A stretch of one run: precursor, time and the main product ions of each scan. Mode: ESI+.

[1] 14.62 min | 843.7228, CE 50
	654.3532(100)
	681.8196(76)
	786.4210(73)

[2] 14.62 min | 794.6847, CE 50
	84.0807(62)
	86.0963(50)
	93.8753(48)
	110.0712(100)
	249.0611(61)
	445.8861(66)
	618.4977(49)

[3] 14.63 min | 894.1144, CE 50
	442.3558(69)
	469.7288(65)
	576.4464(77)
	577.9333(82)
	654.3594(92)
	767.4455(96)
	827.1575(82)
	854.4669(73)
	888.0955(93)
	889.1846(100)
	889.3769(76)

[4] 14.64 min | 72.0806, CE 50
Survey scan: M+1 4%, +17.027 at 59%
	55.0540(2)
	72.0807(100)

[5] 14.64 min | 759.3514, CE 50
	554.6714(74)
	627.7424(85)
	651.5873(100)

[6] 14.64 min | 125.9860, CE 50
	57.9970(57)
	83.8864(58)
	84.9596(100)
	108.0446(75)

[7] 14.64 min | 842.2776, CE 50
	431.8480(78)
	565.2469(77)
	664.3431(87)
	705.3890(100)
	803.4684(81)

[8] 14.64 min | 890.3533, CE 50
	405.2244(25)
	425.2113(22)
	441.1935(26)
	445.2102(40)
	467.1876(22)
	546.2629(22)
	554.2905(23)
	654.3599(100)
	655.3605(24)
	656.3669(24)
	714.3466(32)
	749.4434(28)
	767.4439(80)
	772.4171(43)
	820.4854(32)
	866.5108(47)
	867.4804(26)
	883.4960(28)

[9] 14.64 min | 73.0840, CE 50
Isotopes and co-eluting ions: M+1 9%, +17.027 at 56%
	55.4540(12)
	73.0839(100)

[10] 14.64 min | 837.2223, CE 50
	92.3248(30)
	93.0444(35)
	94.1741(31)
	110.0716(100)
	228.4286(37)

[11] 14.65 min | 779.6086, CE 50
	2498.9487(99)
	2916.4492(100)
	4493.7554(95)

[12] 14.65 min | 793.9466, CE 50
	92.9722(84)
	143.9425(81)
	216.1316(82)
	246.1648(88)
	262.2804(85)
	386.8451(100)
	587.1332(83)

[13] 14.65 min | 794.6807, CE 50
	84.0807(79)
	110.0713(100)
	226.7639(83)
	271.9818(64)
	279.9789(68)
	419.3304(70)

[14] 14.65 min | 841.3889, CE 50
	467.1876(26)
	538.2219(25)
	546.2573(23)
	553.3113(44)
	554.2860(28)
	636.8475(22)
	637.3378(41)
	654.3544(93)
	655.3618(37)
	656.3688(29)
	749.4377(32)
	767.4409(100)
	768.4405(36)
	772.9219(39)
	791.4163(23)
	813.4220(23)
	820.4780(36)
	827.4363(22)

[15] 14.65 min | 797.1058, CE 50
	449.2607(23)
	467.1894(28)
	476.2648(26)
	541.2596(21)
	553.3086(41)
	577.8331(25)
	636.3513(24)
	641.3215(23)
	654.3611(100)
	732.4183(39)
	749.4471(25)
	767.4374(41)
	768.4438(41)

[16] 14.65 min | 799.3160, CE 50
	767.4379(100)

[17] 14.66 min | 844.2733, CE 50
	844.5529(100)
	1037.5902(72)

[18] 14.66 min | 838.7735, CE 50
	110.0714(100)
	120.0804(46)
	129.1025(56)
	593.5780(27)
	791.0951(30)

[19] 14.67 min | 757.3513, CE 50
	654.3571(100)
	693.3888(87)

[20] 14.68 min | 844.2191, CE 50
	654.3619(100)
	698.8203(84)

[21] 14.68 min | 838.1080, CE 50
	96.6675(64)
	110.0710(100)
	228.4210(76)
	611.1956(61)

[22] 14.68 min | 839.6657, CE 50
	110.0713(100)
	129.1029(31)
	156.0786(18)

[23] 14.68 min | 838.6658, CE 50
	110.0713(100)
	120.0806(54)
	129.1026(48)
	195.1087(28)
	222.0179(31)
	226.0566(27)
	760.4447(37)

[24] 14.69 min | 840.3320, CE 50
	1131.6436(100)
	1997.9020(80)

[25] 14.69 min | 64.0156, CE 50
	40.6762(90)
	41.8724(85)
	41.9308(77)
	45.8800(91)
	47.9013(81)
	47.9680(98)
	48.3226(100)
	49.3244(92)
	51.3570(85)
	52.6949(91)
	53.4509(91)
	53.9091(89)
	54.5713(84)
	54.6273(84)
	54.9324(82)
	55.4645(85)
	55.7580(82)
	60.0232(77)

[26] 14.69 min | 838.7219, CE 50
	110.0714(100)
	120.0807(46)
	129.1022(28)
	136.0765(28)

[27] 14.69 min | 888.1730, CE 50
	409.0837(76)
	413.4653(75)
	439.6198(81)
	444.0457(63)
	447.2173(73)
	463.1856(83)
	506.5869(86)
	507.1515(76)
	529.4403(86)
	541.9498(91)
	550.4401(100)
	609.5168(100)
	635.2667(86)
	663.2706(76)
	697.0808(100)
	729.6219(89)
	758.3940(71)
	839.4484(78)

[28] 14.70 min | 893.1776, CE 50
	410.1196(74)
	554.5532(97)
	654.3615(93)
	721.3335(100)

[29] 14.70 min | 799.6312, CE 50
	1949.2856(87)
	5541.7241(100)

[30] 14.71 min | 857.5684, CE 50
	102.0550(16)
	110.0711(100)
	120.0811(53)
	129.1021(94)

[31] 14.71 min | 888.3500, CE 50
	110.0714(100)
	120.0803(61)
	129.1022(62)
	164.9964(46)
	168.0556(41)
	178.9337(56)
	224.7440(44)
	408.7358(47)
	588.0747(50)
	796.2170(53)

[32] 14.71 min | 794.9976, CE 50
	89.6853(67)
	93.1403(61)
	131.5896(72)
	166.4101(70)
	228.4307(100)
	390.2688(85)
	591.8478(80)
	648.2142(69)

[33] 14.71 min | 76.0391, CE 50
	76.0394(100)

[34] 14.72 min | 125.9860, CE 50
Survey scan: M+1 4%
	41.9525(42)
	53.2258(44)
	84.9599(48)
	91.8179(50)
	92.7139(50)
	95.2314(42)
	108.0442(100)

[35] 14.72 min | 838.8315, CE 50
	94.0085(27)
	110.0714(100)
	120.0805(58)
	129.1021(35)
	136.0760(36)

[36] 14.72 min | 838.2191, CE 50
	110.0717(100)
	169.5007(46)
	210.2571(45)
	228.2170(41)
	280.4054(44)

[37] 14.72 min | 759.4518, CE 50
	423.1837(100)
	575.5165(100)

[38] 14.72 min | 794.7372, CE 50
	84.0807(80)
	86.0965(100)
	96.8639(69)
	116.9878(68)
	137.1549(59)

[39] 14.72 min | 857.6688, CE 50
	716.9083(100)

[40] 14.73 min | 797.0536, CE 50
	400.1628(22)
	441.1895(18)
	450.2658(17)
	467.1910(35)
	524.2488(27)
	538.2210(24)
	546.2626(28)
	553.3110(39)
	607.3533(17)
	619.3323(25)
	654.3549(100)
	656.3691(27)
	726.3896(20)
	733.4000(20)
	767.4440(46)
	768.4353(27)
	773.4272(22)

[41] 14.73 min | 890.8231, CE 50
	467.1883(35)
	553.3069(47)
	554.2863(28)
	637.3350(24)
	654.3546(100)
	655.3624(30)
	656.3706(22)
	693.3843(31)
	710.3729(21)
	749.4499(34)
	767.4418(84)
	768.4329(26)
	772.4250(40)
	772.9370(21)
	795.4095(26)
	820.4876(34)
	851.4836(21)
	866.5030(44)

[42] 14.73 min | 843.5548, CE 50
	553.3040(62)
	560.5351(49)
	654.3694(100)
	760.1613(65)

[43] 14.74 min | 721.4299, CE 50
	609.2026(100)

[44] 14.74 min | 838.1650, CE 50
	90.1614(52)
	110.0717(100)
	124.2369(60)
	128.4411(55)

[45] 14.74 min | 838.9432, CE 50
	110.0714(100)
	120.0807(40)
	129.1021(52)
	167.8168(27)
	373.0410(28)
	475.1875(28)
	632.4068(26)

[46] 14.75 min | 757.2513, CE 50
	449.0563(40)
	467.1960(50)
	506.4126(45)
	622.4838(42)
	637.3260(40)
	654.3550(100)
	735.4747(42)

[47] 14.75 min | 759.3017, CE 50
	594.2891(94)
	718.3146(100)

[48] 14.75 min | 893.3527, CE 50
	655.3660(100)
	772.4265(96)

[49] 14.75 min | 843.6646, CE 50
	535.2677(63)
	637.0137(60)
	654.3652(90)
	767.4332(100)
	836.7648(67)

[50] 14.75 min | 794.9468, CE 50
	84.0809(100)
	110.0717(75)
	168.5560(65)
	442.7552(73)

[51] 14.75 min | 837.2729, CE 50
	557.6591(96)
	824.3770(100)

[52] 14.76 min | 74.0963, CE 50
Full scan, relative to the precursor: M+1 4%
	46.0650(11)
	74.0963(100)

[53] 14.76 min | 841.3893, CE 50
	453.2148(23)
	467.1884(37)
	484.2870(24)
	524.2484(23)
	538.2255(23)
	553.3140(38)
	637.3313(24)
	654.3565(98)
	655.3671(39)
	656.3710(31)
	727.3984(23)
	749.4414(27)
	750.4249(24)
	767.4428(100)
	768.4434(51)
	772.4208(31)
	772.9260(35)
	820.4872(55)

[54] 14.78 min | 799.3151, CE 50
	437.1931(80)
	767.4464(100)

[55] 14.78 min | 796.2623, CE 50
	645.2595(100)

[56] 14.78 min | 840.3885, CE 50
	467.1856(90)
	619.3504(81)
	687.0178(75)
	767.4355(100)
	837.8237(82)

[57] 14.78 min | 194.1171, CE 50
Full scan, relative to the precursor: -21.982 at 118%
	58.0652(24)
	107.0489(18)
	135.0440(100)
	194.1165(62)

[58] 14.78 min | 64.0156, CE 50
	52.7725(100)

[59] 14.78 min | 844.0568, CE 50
	516.0425(56)
	562.9509(61)
	654.3581(100)

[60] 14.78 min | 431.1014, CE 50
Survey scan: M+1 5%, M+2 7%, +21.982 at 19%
	66.8875(32)
	84.0445(75)
	130.0503(56)
	177.0326(100)
	231.0435(87)
	423.8985(39)

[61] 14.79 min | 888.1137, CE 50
	110.0714(100)
	120.0807(40)
	129.1029(34)
	549.3786(26)

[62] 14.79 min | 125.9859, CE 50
	53.0121(66)
	84.9598(100)
	87.9456(57)
	108.0441(90)

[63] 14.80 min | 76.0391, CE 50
	40.3877(97)
	42.6125(97)
	69.4246(90)
	76.0393(100)

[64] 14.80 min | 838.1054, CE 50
	110.0710(100)
	189.2400(60)
	239.8538(59)

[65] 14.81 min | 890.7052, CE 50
	441.1945(25)
	524.2459(28)
	536.2824(23)
	538.2245(21)
	553.3094(53)
	554.2878(27)
	637.3365(47)
	654.3546(100)
	655.3613(36)
	693.3869(24)
	726.3787(21)
	767.4390(86)
	768.4393(50)
	772.4258(32)
	772.9299(36)
	813.4161(27)
	820.4806(36)
	866.5056(42)

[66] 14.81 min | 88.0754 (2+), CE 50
	42.0683(7)
	43.0179(20)
	44.4182(7)
	47.2285(7)
	54.7892(9)
	56.6965(8)
	70.0651(47)
	88.0757(100)
	95.4419(8)
	103.1155(7)
	120.0814(9)

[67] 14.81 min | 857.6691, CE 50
	464.1667(100)
	622.6591(94)

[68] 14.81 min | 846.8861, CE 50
	421.3983(90)
	654.3530(100)

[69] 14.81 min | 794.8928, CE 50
	599.3829(100)
	779.7642(87)

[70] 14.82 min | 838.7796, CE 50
	110.0714(100)
	112.1151(29)
	120.0806(75)
	129.1028(35)
	136.0752(36)
	435.5250(30)

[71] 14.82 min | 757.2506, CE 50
	410.2432(54)
	460.2249(49)
	497.2157(83)
	580.0155(53)
	580.7402(59)
	654.3645(100)
	662.4555(52)
	734.3814(50)

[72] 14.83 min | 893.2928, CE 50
	553.3096(97)
	577.3218(67)
	652.3469(89)
	654.3569(100)
	767.4462(89)
	889.8218(75)

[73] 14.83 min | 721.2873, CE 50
	405.3152(82)
	627.5480(80)
	654.3466(100)
	657.7267(82)

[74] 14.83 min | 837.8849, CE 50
	422.5970(92)
	426.6177(65)
	447.1161(71)
	460.2339(86)
	510.3132(79)
	511.8455(69)
	519.6656(73)
	533.6335(79)
	546.9129(73)
	604.2192(73)
	649.5341(100)
	659.8430(65)
	663.3016(92)
	672.3022(78)
	699.0849(80)

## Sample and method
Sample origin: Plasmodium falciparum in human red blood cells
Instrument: Thermo Orbitrap Exploris 240
This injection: dose: 41 µM; time: 12 h; material: red blood cells; health: infected; strain: PfD7-GFP; chromatography: HILIC; Atlantis Premier BEH Z-HILIC (100 x 2.1mm, 1.7um)
Title: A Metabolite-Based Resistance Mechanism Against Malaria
